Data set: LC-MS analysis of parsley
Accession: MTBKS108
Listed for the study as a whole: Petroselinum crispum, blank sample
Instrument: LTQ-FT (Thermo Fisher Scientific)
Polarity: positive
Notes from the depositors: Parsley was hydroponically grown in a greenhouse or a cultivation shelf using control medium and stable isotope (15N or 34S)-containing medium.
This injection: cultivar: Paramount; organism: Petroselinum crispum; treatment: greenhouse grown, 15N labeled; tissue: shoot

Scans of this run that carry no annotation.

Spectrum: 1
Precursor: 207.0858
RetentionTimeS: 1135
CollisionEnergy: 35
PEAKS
89.0058/22
100.9193/4
111.0666/5
119.0087/8
126.8704/12
128.9469/13
133.1013/53
144.9509/35
146.8581/16
150.9627/100
160.9683/17
165.0210/4
170.9799/30
176.0806/5
179.0509/13
188.9403/99
191.0757/6
198.0378/4
//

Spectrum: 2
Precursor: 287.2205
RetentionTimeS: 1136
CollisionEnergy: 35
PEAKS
111.0001/3
124.9388/100
174.9666/10
177.1664/5
186.9654/7
190.9837/3
198.1429/3
199.0477/9
203.0228/36
223.0472/12
225.0078/12
226.1331/3
230.9322/3
240.9609/5
242.9833/5
245.7360/6
259.0963/3
268.9773/36
//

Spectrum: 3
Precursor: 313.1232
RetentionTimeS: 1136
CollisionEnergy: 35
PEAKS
131.0612/6
146.9288/4
164.9942/9
183.0493/100
266.8242/3
270.8572/4
271.9642/50
277.1554/2
295.1127/20
//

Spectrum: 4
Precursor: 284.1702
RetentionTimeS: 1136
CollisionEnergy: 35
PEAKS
94.9842/13
104.9370/68
109.0249/15
123.1202/11
126.9352/59
135.1606/19
158.1655/13
167.1692/17
230.8917/83
238.0219/47
239.1649/10
242.0743/25
247.3063/35
256.0216/16
266.0681/72
266.9440/14
268.0999/16
270.1352/100
//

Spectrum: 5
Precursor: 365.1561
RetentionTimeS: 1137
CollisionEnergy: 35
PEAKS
183.0701/22
185.0551/56
188.9700/5
203.0648/100
212.9706/13
217.1251/7
234.9591/3
249.0439/10
273.0869/19
275.0255/5
303.1649/8
304.8804/93
305.8966/3
319.0543/11
321.0669/8
328.9084/13
346.3639/9
347.2352/22
//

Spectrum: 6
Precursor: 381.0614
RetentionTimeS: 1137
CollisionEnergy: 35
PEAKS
130.9775/22
165.0384/8
200.9654/58
219.0775/100
257.0036/7
261.2796/9
264.8467/27
275.1209/18
290.3054/19
291.0080/9
293.1317/15
319.0942/49
321.0462/12
326.9436/9
335.1764/25
337.3034/23
345.2069/36
362.9994/90
//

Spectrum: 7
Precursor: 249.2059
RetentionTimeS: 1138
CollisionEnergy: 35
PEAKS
100.9663/5
116.9457/12
133.0426/3
148.9444/2
172.9457/100
174.9596/13
177.0484/3
189.0090/4
190.9463/3
193.1214/4
203.0123/5
213.0520/3
231.1083/34
//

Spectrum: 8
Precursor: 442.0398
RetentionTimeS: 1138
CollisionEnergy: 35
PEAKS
182.9289/13
289.9936/43
307.1086/17
311.2171/43
315.2714/65
367.8889/31
368.7589/33
369.7989/21
375.7642/81
382.8585/100
386.8716/29
398.3100/56
404.4305/35
406.2108/43
424.0410/19
425.2824/28
//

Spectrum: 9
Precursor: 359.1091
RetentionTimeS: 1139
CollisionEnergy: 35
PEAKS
106.1399/4
183.0551/5
197.0754/4
299.2072/4
312.8154/5
314.3185/13
330.8758/3
340.3881/100
341.3463/21
//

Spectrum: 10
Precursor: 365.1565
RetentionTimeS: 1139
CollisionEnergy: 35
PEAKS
183.0405/19
184.9293/67
188.9190/6
200.1201/4
203.1041/72
210.8056/3
243.2501/3
248.9890/6
259.0605/7
273.0538/25
283.2886/4
303.0617/5
304.9814/100
307.3680/4
321.0176/12
323.3777/4
328.8976/6
347.0941/44
//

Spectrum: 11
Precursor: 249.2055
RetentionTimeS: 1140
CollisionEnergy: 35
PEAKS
86.9362/6
100.9502/4
114.1399/4
114.9460/29
116.8816/13
122.9961/3
133.0308/3
149.0711/2
173.1285/100
175.0538/10
189.1020/4
193.0864/5
203.2105/5
205.0229/3
207.1955/4
212.9287/3
221.0126/4
231.0188/34
//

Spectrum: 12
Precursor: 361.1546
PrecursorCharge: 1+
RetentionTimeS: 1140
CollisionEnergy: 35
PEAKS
144.9737/12
199.0561/8
212.8184/10
268.9479/17
272.8422/22
287.1266/5
297.2752/7
298.9940/6
301.0160/100
313.0615/49
314.9411/17
317.1085/15
319.3894/8
325.3292/17
326.0970/35
342.3107/12
343.0843/72
343.8099/16
//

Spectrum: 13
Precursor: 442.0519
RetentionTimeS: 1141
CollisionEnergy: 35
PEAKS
157.1917/15
201.1787/37
231.1942/32
238.0680/12
255.1387/17
262.9280/20
298.2380/22
307.1061/67
318.1133/20
351.9895/31
353.6693/16
359.3001/18
378.2705/14
396.0535/100
397.9148/19
406.1041/46
423.5074/51
424.2269/97
//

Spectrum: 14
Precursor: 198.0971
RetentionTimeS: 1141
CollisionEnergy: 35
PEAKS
68.9615/46
72.0221/16
78.9740/18
81.0075/47
82.9645/100
85.9851/18
93.0267/37
94.9817/52
97.0412/73
100.0447/34
107.0505/56
111.0071/33
113.9912/32
120.9571/48
125.0001/18
128.0729/23
162.9436/26
180.0903/53
//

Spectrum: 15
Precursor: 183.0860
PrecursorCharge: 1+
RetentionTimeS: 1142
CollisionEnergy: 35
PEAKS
129.0291/3
137.1003/19
141.9411/4
146.9589/19
164.9675/100
//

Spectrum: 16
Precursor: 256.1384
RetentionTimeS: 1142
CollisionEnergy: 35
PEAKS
116.1455/6
124.0354/31
130.1552/47
131.1301/9
155.8519/8
157.1097/4
162.1325/8
164.1684/12
177.0017/7
196.0893/6
208.0176/6
212.0806/12
214.9851/30
220.1182/5
221.1073/4
228.1848/9
237.9965/85
238.9871/100
//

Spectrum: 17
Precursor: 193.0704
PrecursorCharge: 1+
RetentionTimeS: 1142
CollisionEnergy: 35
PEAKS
130.8322/3
132.8783/5
134.9137/3
147.1252/4
148.1091/6
149.0185/3
157.9964/4
162.0151/3
163.0766/6
164.0446/3
164.9699/10
166.1114/5
173.1079/4
175.0907/4
175.9854/20
176.9557/100
179.0086/4
185.0222/6
//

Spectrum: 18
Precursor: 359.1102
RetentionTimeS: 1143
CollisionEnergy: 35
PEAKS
179.0425/3
197.1601/9
269.2507/2
271.0708/2
297.1286/4
314.2434/5
323.3195/4
328.9406/3
330.8702/6
340.4128/100
341.4072/41
//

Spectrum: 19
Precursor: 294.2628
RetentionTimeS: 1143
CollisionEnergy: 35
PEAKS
248.9854/100
276.0365/9
277.1976/2
//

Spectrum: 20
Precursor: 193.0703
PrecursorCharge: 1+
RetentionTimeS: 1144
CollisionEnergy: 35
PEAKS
129.0125/9
136.9946/2
139.0127/2
146.8612/100
151.0354/3
156.8809/37
162.9531/5
165.0804/13
175.0251/31
//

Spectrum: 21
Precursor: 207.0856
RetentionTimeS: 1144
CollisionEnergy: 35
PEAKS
89.0092/17
110.9804/5
119.0247/4
123.0937/3
126.8784/7
129.0166/10
133.0222/42
145.0455/31
146.9914/12
150.9648/91
161.0277/13
163.1965/3
164.9799/4
171.0093/19
176.1628/5
179.0357/7
189.0806/100
190.9165/4
//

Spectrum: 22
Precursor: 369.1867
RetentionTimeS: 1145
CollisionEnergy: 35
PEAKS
131.0336/52
163.0502/8
171.0012/53
180.9435/12
189.1101/100
207.0960/32
221.1055/7
239.0407/30
248.9311/11
260.9653/7
278.9559/48
293.2644/12
307.1961/10
308.9093/67
327.2297/38
331.7247/5
340.8909/10
351.0862/34
//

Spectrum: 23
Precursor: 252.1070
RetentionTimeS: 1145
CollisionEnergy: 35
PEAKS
104.0511/5
122.9815/3
145.0327/3
150.9269/5
151.9580/8
178.1302/5
192.9860/24
195.9457/3
205.9184/8
207.0920/100
207.9835/5
209.9734/4
211.0529/7
215.8250/5
224.0291/11
228.8208/7
234.1121/36
235.1285/3
//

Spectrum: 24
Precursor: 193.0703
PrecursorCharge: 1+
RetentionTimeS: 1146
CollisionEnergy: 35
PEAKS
86.9701/2
128.9713/8
135.0125/3
146.8502/100
148.9923/2
156.9399/40
163.0356/5
165.0870/9
174.9432/31
//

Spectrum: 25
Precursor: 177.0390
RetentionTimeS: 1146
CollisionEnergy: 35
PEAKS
94.9433/5
128.8703/7
140.9209/100
158.8212/6
//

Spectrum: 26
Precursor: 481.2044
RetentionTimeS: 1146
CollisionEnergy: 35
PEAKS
137.0271/2
165.0627/9
183.0326/100
305.2570/2
351.0802/4
435.1442/3
463.1853/10
//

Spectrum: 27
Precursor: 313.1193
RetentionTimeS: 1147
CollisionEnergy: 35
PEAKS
131.1091/8
147.0376/6
164.9421/6
183.0495/100
190.9428/2
243.2052/5
250.9695/4
267.0064/11
272.0290/52
284.7813/4
295.0956/40
296.0764/3
//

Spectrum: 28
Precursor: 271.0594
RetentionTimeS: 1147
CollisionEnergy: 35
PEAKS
145.0321/5
153.0312/25
159.0567/4
172.9474/3
183.1019/3
190.0675/3
203.1017/100
210.9898/4
215.2043/3
225.0832/10
229.1294/8
230.1099/15
234.8450/5
241.1990/3
243.1846/9
251.9882/4
253.1810/42
271.0614/52
//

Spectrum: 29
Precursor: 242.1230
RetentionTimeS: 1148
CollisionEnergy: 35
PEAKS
123.0121/4
124.0051/4
129.1684/5
149.1758/5
172.0996/4
180.0982/4
181.8823/10
183.0476/100
196.1284/34
197.1691/10
198.0267/6
200.7821/35
209.8709/7
213.1268/4
214.0441/18
224.1066/76
224.9242/22
232.7750/9
//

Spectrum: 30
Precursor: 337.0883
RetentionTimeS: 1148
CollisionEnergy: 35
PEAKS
131.0281/100
155.9107/9
170.9411/9
189.1756/11
193.0946/7
207.0183/60
211.1853/8
219.9955/10
241.2610/12
278.0228/19
283.3013/10
291.0182/32
295.8738/17
301.0219/14
309.1340/37
309.9229/10
319.0502/84
328.1394/6
//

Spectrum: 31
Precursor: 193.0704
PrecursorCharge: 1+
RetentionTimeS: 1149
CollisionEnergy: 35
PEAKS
123.0710/4
132.9334/3
135.0585/3
137.9032/8
147.1173/6
148.0074/11
149.9378/3
161.0905/8
162.0276/7
163.0754/18
164.0722/6
165.0536/13
165.9892/2
172.8932/3
176.0051/32
177.0363/100
179.0043/14
184.9245/5
//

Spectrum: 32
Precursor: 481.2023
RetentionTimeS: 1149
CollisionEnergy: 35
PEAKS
165.0088/20
182.9945/100
319.0065/3
347.0728/3
350.8648/2
383.0250/2
421.9011/5
462.8835/7
//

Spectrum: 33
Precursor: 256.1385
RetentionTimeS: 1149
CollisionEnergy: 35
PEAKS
99.9694/7
123.9185/12
130.1332/27
131.1177/10
136.9606/7
140.0183/7
162.0746/6
169.1761/9
174.0608/6
174.9084/8
186.1563/9
191.0686/19
192.0117/8
215.0612/25
220.2389/21
228.0297/29
238.1166/67
239.0777/100
//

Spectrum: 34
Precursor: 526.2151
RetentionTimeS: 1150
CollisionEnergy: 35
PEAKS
165.1083/25
166.0475/9
171.0737/3
183.1029/100
183.9735/60
266.0883/3
334.0522/2
345.2089/4
349.0083/5
350.1912/4
352.2225/5
363.9138/15
393.9329/5
396.1135/4
423.9769/8
428.0302/5
466.0229/2
481.7623/2
//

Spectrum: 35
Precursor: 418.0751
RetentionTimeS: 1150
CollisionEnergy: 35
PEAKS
173.9151/4
199.9740/20
235.7678/14
237.0341/2
254.0336/100
261.8757/2
279.9777/14
283.2193/3
291.9656/33
296.2341/8
304.1179/5
322.1548/68
359.0999/6
371.8695/2
399.4251/7
400.2650/4
//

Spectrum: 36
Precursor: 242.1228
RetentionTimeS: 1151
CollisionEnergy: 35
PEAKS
98.9475/4
114.9835/5
138.0338/10
145.0529/7
150.0182/5
164.8714/9
179.8965/4
182.0700/9
183.0323/100
189.0585/7
196.0491/29
197.1421/9
198.1695/5
200.8868/39
209.1327/5
214.1537/10
224.0422/81
224.9777/56
//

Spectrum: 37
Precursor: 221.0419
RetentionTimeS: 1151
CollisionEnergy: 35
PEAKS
90.9964/20
104.9619/13
119.1174/5
121.0143/5
122.1451/20
122.9867/43
130.9784/6
149.0764/8
151.1961/6
152.9704/6
157.0947/11
161.1238/6
163.0963/8
164.9664/15
175.0648/73
179.0905/5
193.0376/75
202.9951/100
//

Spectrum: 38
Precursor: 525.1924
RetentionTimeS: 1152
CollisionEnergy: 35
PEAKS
164.9468/25
183.0031/100
348.9871/6
362.9691/4
395.0843/4
//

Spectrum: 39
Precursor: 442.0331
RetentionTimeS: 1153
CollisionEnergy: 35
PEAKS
259.8239/50
270.2485/45
292.9558/32
305.8182/100
315.2644/35
320.3699/48
322.0278/46
325.1626/35
335.3076/81
351.9638/56
354.9946/43
356.1654/46
405.8378/29
418.7937/54
424.4675/29
//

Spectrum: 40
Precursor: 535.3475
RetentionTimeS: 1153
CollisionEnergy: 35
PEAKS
265.1441/4
267.0269/13
281.1469/37
283.1066/2
405.1456/2
516.9738/5
519.2872/100
//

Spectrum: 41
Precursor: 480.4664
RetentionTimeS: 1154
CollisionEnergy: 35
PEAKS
147.0329/32
182.0796/90
183.0959/100
184.1010/59
204.8274/10
254.9075/23
296.7525/7
344.1709/12
370.3049/15
383.2051/23
389.9179/21
404.3416/16
408.2903/21
419.9630/20
462.0883/53
463.5520/9
//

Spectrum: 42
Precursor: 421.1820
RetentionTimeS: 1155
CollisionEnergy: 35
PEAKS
136.9614/8
147.0035/3
165.0889/13
182.9989/100
403.0906/3
//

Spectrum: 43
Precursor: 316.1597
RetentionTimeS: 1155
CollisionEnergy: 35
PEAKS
137.0555/30
159.0740/10
213.1864/5
225.9080/3
240.1202/5
241.1467/3
242.0311/5
256.1287/3
257.0387/3
270.1469/13
271.0192/15
272.0998/11
273.2838/8
274.8271/15
284.3462/5
286.1617/5
298.7222/100
301.1225/7
//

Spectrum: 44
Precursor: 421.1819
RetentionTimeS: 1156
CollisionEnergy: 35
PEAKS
136.8616/5
146.9730/2
164.9632/16
182.9969/100
//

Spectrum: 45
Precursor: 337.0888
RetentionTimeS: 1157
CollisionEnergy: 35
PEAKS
131.0137/74
174.9583/12
189.1132/32
204.8195/10
207.1147/53
224.2013/11
241.0270/10
258.2953/16
258.9200/11
264.9812/11
275.1899/14
276.8753/33
283.1636/10
291.0366/49
293.0098/11
301.2531/10
309.0221/27
319.0956/100
//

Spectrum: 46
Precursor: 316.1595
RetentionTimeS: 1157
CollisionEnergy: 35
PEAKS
154.1809/4
212.0801/4
226.0679/8
227.0124/4
228.1172/18
254.0435/4
254.7518/4
266.1546/4
270.1004/7
271.2393/12
272.2028/6
275.1272/14
280.3335/9
284.3497/4
286.1363/5
297.8967/43
298.7487/100
301.0073/12
//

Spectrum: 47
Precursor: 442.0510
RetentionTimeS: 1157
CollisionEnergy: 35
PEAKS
162.9489/21
202.8759/21
215.9927/23
261.1688/21
268.1522/49
268.9994/34
280.0107/100
308.2418/26
315.2878/17
322.0230/100
340.9589/77
367.8949/66
380.0427/25
383.2941/38
385.8924/32
396.0451/96
397.7962/21
410.3637/19
//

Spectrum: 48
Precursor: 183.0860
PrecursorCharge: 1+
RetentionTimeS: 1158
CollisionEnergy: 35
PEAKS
136.9567/3
138.0647/22
166.0292/100
//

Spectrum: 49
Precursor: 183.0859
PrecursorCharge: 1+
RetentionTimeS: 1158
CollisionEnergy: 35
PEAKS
128.9660/3
136.9693/19
142.0028/3
146.9767/15
164.9846/100
//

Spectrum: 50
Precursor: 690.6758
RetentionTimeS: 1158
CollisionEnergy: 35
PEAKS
309.0808/100
528.0474/42
//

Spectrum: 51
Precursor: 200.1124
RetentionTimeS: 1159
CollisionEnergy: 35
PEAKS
82.0397/3
83.0187/3
84.0462/10
95.9718/3
97.0350/7
99.8685/7
110.1266/6
122.0813/9
126.0578/4
146.0021/4
154.0070/19
158.9976/27
163.9098/7
170.1465/5
172.1044/4
182.0745/81
183.0722/100
191.0271/7
//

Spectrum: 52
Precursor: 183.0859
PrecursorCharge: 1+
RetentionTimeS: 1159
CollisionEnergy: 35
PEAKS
137.1096/3
138.0545/22
165.9298/100
//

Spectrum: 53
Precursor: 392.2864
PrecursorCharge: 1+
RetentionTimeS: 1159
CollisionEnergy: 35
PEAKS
149.0056/100
149.9792/41
166.9432/25
167.9512/11
224.0145/5
260.7139/7
273.0757/3
278.9833/18
280.0049/26
290.0321/3
293.3044/3
316.0052/4
332.1417/7
333.2214/3
345.3486/3
346.0844/4
347.1366/4
374.4571/4
//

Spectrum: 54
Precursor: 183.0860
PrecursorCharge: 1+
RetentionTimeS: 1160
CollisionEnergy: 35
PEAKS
129.0319/3
136.9958/20
141.9250/4
147.0721/16
164.9518/100
//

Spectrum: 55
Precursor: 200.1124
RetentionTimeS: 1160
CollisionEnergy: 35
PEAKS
81.0655/7
82.9405/11
83.8832/6
95.8770/7
98.0088/14
99.0032/6
112.1123/8
115.8938/9
122.0043/6
129.1014/8
141.1253/6
154.0360/7
157.0838/14
158.8984/31
163.1718/6
172.0614/6
182.0426/76
183.0003/100
//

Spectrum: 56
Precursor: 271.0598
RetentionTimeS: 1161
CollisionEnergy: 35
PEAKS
109.0442/3
145.0614/4
147.0350/5
153.0095/19
158.0926/4
197.1374/5
203.0798/100
211.0024/8
215.1349/3
225.0937/7
228.9544/9
230.0314/12
235.1936/5
243.0061/10
252.2938/7
253.0305/41
253.8939/3
271.0617/60
//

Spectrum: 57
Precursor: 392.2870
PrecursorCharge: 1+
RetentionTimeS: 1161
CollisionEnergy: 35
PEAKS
148.9361/100
150.0900/70
166.8982/16
167.8751/14
184.1739/4
210.9029/2
258.0024/7
259.8451/2
261.1893/15
279.1921/26
280.0452/30
331.9723/7
332.9773/2
346.2162/10
351.2269/10
361.7733/2
374.1653/3
375.2076/7
//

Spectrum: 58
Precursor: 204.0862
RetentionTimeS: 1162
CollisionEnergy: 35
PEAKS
84.9700/14
95.9590/9
114.0062/42
116.8405/5
125.9598/40
126.9806/6
138.0414/16
143.9757/22
144.9744/100
149.8856/6
156.0177/15
162.1654/15
163.0363/27
168.0629/69
176.1040/5
180.9292/8
185.9852/58
187.0230/32
//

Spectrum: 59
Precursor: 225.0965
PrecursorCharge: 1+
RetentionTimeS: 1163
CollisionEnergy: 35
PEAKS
104.9222/6
118.9598/4
146.9714/8
151.0790/3
161.0471/4
163.0059/3
165.0444/3
178.9722/14
182.8643/3
183.9522/10
189.0292/5
197.1598/12
207.0786/100
208.1009/6
209.0696/36
210.8049/3
//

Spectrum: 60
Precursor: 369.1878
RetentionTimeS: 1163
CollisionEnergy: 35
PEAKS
130.9544/100
171.0154/43
177.1644/11
180.9656/14
188.9776/88
207.1249/48
221.2330/12
239.1497/15
278.8365/38
281.2709/8
293.1706/21
297.0778/7
308.9135/82
323.1790/9
325.1017/9
327.0168/30
333.1019/7
351.0883/56
//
